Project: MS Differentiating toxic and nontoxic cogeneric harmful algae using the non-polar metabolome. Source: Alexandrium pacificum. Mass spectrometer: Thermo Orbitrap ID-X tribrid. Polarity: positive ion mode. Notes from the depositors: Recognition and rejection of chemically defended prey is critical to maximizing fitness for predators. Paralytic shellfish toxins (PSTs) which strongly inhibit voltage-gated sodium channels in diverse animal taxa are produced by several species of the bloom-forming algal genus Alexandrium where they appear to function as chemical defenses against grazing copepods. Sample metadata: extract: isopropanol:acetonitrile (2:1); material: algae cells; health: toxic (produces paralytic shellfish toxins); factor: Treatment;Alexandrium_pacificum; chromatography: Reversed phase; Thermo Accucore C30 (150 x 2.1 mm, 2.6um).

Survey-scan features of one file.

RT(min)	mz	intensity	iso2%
7.53	950.817	7.9e6	23
7.53	923.854	6.2e6	21
7.53	871.679	5.5e6	22
7.54	866.723	1.3e8	20
7.54	892.739	3.5e7	18
7.54	936.802	1.1e7	24
7.55	921.694	6.4e6	22
7.56	916.739	2.1e8	21
7.56	943.758	4.5e7	-
7.56	986.817	1.4e7	21
7.56	1000.833	7.7e6	31
7.57	1425.392	8.0e6	77
7.57	1424.391	5.3e6	-
7.57	864.766	5.3e6	-
7.58	790.692	1.4e8	15
7.58	860.770	1.8e7	17
7.58	874.786	1.0e7	19
7.58	795.648	5.8e6	15
7.58	1094.817	4.8e6	33
7.59	840.708	1.2e8	16
7.59	814.692	3.1e7	12
7.59	910.786	1.1e7	19
7.60	924.802	6.7e6	18
7.60	845.663	5.4e6	16
7.62	1433.153	6.3e6	41
7.63	736.718	4.9e6	13
7.64	892.739	1.3e8	20
7.64	962.817	1.3e7	23
7.64	976.833	7.3e6	26
7.64	897.694	4.9e6	18
7.65	942.755	1.7e8	24
7.65	968.770	6.4e7	24
7.65	1012.833	1.1e7	26
7.65	1026.849	6.8e6	32
7.65	947.710	5.9e6	27
7.70	1499.411	4.9e6	85
7.70	816.708	1.1e8	16
7.70	842.723	5.9e7	17
7.70	886.786	1.5e7	18
7.70	900.802	8.8e6	17
